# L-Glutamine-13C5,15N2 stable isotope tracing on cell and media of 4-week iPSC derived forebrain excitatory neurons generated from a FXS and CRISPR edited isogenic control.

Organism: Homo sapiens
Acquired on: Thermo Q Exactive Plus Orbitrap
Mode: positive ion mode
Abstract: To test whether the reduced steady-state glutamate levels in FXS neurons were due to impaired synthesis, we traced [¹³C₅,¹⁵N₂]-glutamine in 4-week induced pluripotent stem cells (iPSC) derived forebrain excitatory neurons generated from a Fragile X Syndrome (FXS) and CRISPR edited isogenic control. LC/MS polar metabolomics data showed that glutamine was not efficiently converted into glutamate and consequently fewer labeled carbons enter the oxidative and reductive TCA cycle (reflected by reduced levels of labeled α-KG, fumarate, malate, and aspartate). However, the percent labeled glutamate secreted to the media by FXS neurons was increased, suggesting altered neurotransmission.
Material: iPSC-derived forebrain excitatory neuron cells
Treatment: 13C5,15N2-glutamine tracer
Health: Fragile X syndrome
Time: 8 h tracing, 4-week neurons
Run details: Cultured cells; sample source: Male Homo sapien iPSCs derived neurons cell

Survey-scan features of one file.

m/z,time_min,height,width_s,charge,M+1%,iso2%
283.041,7.98,3.8e6,8,1,8,11
176.069,7.98,1.8e6,4,-,-,-
153.084,7.98,1.5e6,7,-,-,-
89.055,8.01,3.0e7,4,-,-,-
318.129,8.01,9.5e6,16,1,14,2
131.118,8.01,3.6e6,28,-,-,-
135.060,8.01,3.1e6,4,-,-,-
156.085,8.01,1.5e6,13,-,-,-
198.097,8.03,1.4e6,16,-,-,-
111.056,8.05,1.7e6,47,-,-,-
136.064,8.08,5.0e8,6,1,0,1
89.055,8.08,1.3e8,6,-,-,-
158.059,8.08,3.7e6,21,-,-,-
413.213,8.08,3.3e6,11,1,24,-
176.069,8.10,2.8e7,21,-,-,-
88.076,8.10,4.0e6,10,-,-,-
113.108,8.10,3.4e6,10,-,-,-
158.045,8.10,2.2e6,20,-,-,-
152.080,8.10,1.2e6,17,-,-,-
153.090,8.12,1.6e7,8,-,-,-
135.067,8.12,7.6e6,16,-,-,-
147.076,8.12,5.1e6,16,1,15,28
134.057,8.12,1.6e6,16,-,-,-
364.118,8.12,1.1e6,11,-,-,-
148.073,8.15,3.2e6,16,-,-,-
192.043,8.15,2.0e6,21,-,-,-
133.060,8.15,1.1e6,17,-,-,-
154.087,8.17,8.2e8,11,1,0,1
136.064,8.17,6.6e8,10,1,0,1
89.055,8.17,1.7e8,11,-,-,-
177.090,8.17,6.0e7,16,1,2,1
153.084,8.17,2.1e7,13,-,-,-
135.060,8.17,1.7e7,16,-,-,-
107.079,8.17,1.6e7,11,-,-,-
130.050,8.17,7.1e6,16,1,14,8
88.052,8.17,3.6e6,14,-,-,-
107.066,8.17,3.4e6,14,-,-,-
88.058,8.17,2.3e6,13,1,11,18
251.160,8.17,2.3e6,66,1,16,-
146.092,8.17,1.9e6,13,-,-,-
130.081,8.17,1.9e6,16,-,-,-
84.045,8.17,1.9e6,18,-,-,-
176.087,8.17,1.5e6,16,-,-,-
329.136,8.17,1.5e6,17,-,-,-
155.094,8.17,1.4e6,11,-,-,-
91.071,8.17,1.4e6,20,-,-,-
180.103,8.17,1.4e6,11,-,-,-
131.047,8.20,2.1e6,14,-,-,-
152.093,8.20,1.5e6,16,-,-,-
268.102,8.22,1.4e6,18,-,-,-
129.068,8.22,1.2e6,13,-,-,-
154.076,8.22,1.2e6,16,-,-,-
153.084,8.24,1.5e7,7,-,-,-
74.097,8.24,8.0e6,31,-,-,-
290.084,8.24,1.6e6,14,-,-,-
131.118,8.27,5.5e7,18,1,6,-
72.081,8.27,2.7e6,11,-,-,-
86.097,8.27,1.7e6,37,1,11,-
95.061,8.27,1.1e6,55,-,-,-
365.105,8.29,6.6e6,14,1,14,-
88.076,8.29,5.1e6,16,-,-,-
111.092,8.29,2.0e6,91,-,-,-
115.123,8.31,1.4e6,34,-,-,-
113.108,8.34,4.9e6,24,-,-,-
198.051,8.34,2.1e6,23,-,-,-
74.097,8.36,8.4e6,10,-,-,-
130.159,8.36,1.8e6,57,-,-,-
267.097,8.41,1.8e6,11,-,-,-
120.045,8.41,1.1e6,11,-,-,-
178.059,8.43,3.6e6,29,1,6,-
74.097,8.50,8.1e6,12,-,-,-
88.076,8.50,4.8e6,12,-,-,-
72.081,8.50,2.7e6,78,-,-,-
147.113,8.50,2.3e6,104,-,-,-
118.061,8.50,1.3e6,4,-,-,-
74.061,8.53,1.3e6,105,-,-,-
106.050,8.58,7.1e6,12,1,4,1
83.061,8.58,2.1e6,22,1,6,-
150.014,8.58,1.5e6,16,-,-,-
74.097,8.60,8.4e6,4,-,-,-
118.061,8.60,3.7e6,7,1,3,-
250.051,8.60,2.1e6,37,1,8,9
115.123,8.60,1.5e6,45,-,-,-
116.071,8.62,2.1e6,58,-,-,-
184.073,8.70,5.8e6,13,1,6,-
88.076,8.72,4.6e6,9,-,-,-
88.076,8.79,4.8e6,6,-,-,-
123.041,8.91,1.5e6,45,-,-,-
132.102,8.96,2.5e6,6,-,-,-
74.097,9.01,8.4e6,29,-,-,-
86.097,9.06,1.2e6,36,-,-,-
130.159,9.08,1.5e6,22,-,-,-
88.076,9.16,5.0e6,16,-,-,-
132.102,9.16,2.5e6,19,-,-,-
123.041,9.18,1.5e6,16,-,-,-
263.013,9.25,1.1e6,12,1,7,9
241.031,9.28,4.8e6,12,1,6,9
130.159,9.33,1.5e6,16,-,-,-
113.108,9.35,4.7e6,41,-,-,-
74.097,9.37,1.1e7,26,-,-,-
